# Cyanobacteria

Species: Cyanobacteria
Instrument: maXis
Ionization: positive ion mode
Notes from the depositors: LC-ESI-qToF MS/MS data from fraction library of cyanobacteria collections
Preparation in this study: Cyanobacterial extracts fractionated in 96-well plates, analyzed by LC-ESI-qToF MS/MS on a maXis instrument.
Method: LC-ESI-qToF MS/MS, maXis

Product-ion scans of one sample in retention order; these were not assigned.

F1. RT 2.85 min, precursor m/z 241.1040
strong (>30%): 241.1033
medium (5-30%): 105.0698 140.1811 142.0466 162.9770 164.1063 180.9884 191.0546 197.9109 207.0702

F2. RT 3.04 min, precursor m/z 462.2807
strong (>30%): 337.2495 412.2832 430.2938
medium (5-30%): 157.1052 197.1266 209.1356 319.2401 448.3022 460.2493 462.2784

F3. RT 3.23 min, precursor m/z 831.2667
strong (>30%): 427.1296 428.1310
medium (5-30%): 429.1269
weak (<5%): 241.0767 242.0847

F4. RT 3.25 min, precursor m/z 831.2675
strong (>30%): 427.1286
medium (5-30%): 241.0751 361.1302 397.1321 427.2091 428.1288 428.2231 429.1325 430.2521 483.0159

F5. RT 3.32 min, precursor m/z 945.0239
strong (>30%): 383.0342 447.0334 449.0308 483.0110 485.0083
medium (5-30%): 385.0325 450.0320 484.0092 486.0087 487.0033

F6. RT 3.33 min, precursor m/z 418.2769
strong (>30%): 372.2321 390.2442
medium (5-30%): 166.0713 193.0935 232.0875 370.1852 386.2139 388.2319 404.2208 416.2345

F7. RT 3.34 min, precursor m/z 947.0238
strong (>30%): 383.0350 447.0349 449.0307 483.0116 484.0166 485.0081 487.0034
medium (5-30%): 385.0324 448.0379 486.0120

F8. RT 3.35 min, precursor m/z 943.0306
strong (>30%): 447.0331 449.0311 483.0098 485.0055
medium (5-30%): 383.0350 385.0338 419.0095 484.0117 486.0057 487.0032

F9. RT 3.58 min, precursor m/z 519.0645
strong (>30%): 443.0668 444.0680 445.0625 447.0583
medium (5-30%): 134.0957 407.0905 409.0862 410.0898 411.0979 446.0677

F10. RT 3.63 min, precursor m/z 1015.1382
strong (>30%): 404.0597 407.0914 409.0849 443.0641 445.0623 517.0647 519.0616 521.0596
medium (5-30%): 406.0479 447.0614

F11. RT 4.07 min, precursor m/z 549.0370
strong (>30%): 407.0884 443.0662 445.0638
medium (5-30%): 134.0968 408.0905 409.0901 444.0681 446.0654 447.0628 549.0446

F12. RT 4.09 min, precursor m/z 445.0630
strong (>30%): 407.0892 409.0866 443.0638 445.0622
medium (5-30%): 316.9783 349.1285 350.1634 351.1259 408.0926 410.0924

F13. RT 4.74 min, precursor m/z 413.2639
strong (>30%): 187.1057 188.0509 219.1007 221.0850 257.1057 290.1369 295.2173 314.8595 368.0773 410.2605

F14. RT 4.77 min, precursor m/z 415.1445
strong (>30%): 415.1436
weak (<5%): 135.0951 209.0164 258.1372 258.8796 293.0731 347.1585 379.8817 383.2059 390.8926

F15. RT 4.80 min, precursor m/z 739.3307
strong (>30%): 381.1593
medium (5-30%): 280.8980 303.1005 381.2603 382.1638 383.1524 400.0559 415.1202 475.8057 636.0763

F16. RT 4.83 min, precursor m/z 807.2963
strong (>30%): 415.1439 416.1480
medium (5-30%): 193.0823 381.1476 417.1441 455.0776 611.8101 662.3453 680.8785
weak (<5%): 344.8890

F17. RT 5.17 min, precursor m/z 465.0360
strong (>30%): 188.0531
medium (5-30%): 155.0811 173.0276 189.0534 190.0494 219.0964 353.9713 364.9678 387.8453 463.0457

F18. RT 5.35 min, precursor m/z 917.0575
strong (>30%): 241.0756 469.0273 471.0220
medium (5-30%): 242.0800 397.0685 433.0505 435.0478 470.0255 472.0327 473.0179

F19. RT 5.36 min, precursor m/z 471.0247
strong (>30%): 241.0768 469.0283 471.0261
medium (5-30%): 188.0538 242.0790 243.0746 397.0768 398.0776 433.0477 435.0529

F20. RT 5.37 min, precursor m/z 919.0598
strong (>30%): 241.0766 469.0266 471.0230 473.0212
medium (5-30%): 242.0770 397.0785 433.0507 470.0303 472.0298 474.0257

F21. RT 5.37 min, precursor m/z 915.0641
strong (>30%): 241.0757 469.0274 471.0241
medium (5-30%): 242.0818 397.0737 433.0460 470.0311 472.0290 473.0236
weak (<5%): 399.0642

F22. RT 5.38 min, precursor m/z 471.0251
strong (>30%): 241.0762 469.0240 471.0227
medium (5-30%): 188.0489 242.0798 397.0736 398.0748 399.0685 433.0540 435.0430

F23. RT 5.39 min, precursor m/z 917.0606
strong (>30%): 241.0770 469.0270 471.0242 473.0214
medium (5-30%): 242.0817 397.0716 433.0534 435.0497 470.0302 472.0256

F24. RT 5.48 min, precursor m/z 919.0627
strong (>30%): 241.0779 469.0236 471.0271 473.0237
medium (5-30%): 242.0788 391.2280 398.0750 435.0782 470.0345 472.0278

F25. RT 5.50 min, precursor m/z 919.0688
strong (>30%): 241.0790 469.0292 471.0224 473.0246
medium (5-30%): 243.0809 399.0706 413.1118 415.1046 470.0322 803.0059

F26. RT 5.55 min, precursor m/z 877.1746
strong (>30%): 413.1082 414.1117 415.1023 449.0818 451.0797
medium (5-30%): 450.0858 451.3338 452.0827 453.0781 600.7981

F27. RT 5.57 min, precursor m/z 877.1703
strong (>30%): 413.1057 415.1054 449.0828 451.0804
medium (5-30%): 355.1467 414.1087 416.1036 450.0845 452.0844 453.0781

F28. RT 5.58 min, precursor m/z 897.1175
strong (>30%): 241.0781 413.1071 449.0823 451.0797
medium (5-30%): 414.1035 450.0864 453.0695 469.0248 471.0215 473.0184

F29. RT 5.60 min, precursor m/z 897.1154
strong (>30%): 241.0745 413.1043 449.0828 451.0779 469.0240
medium (5-30%): 450.0800 452.0786 453.0740 467.0548 471.0284

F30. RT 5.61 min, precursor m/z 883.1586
strong (>30%): 415.1041 449.0814 451.0793 453.0779
medium (5-30%): 355.1462 413.1068 414.1090 450.0854 452.0838 454.0823
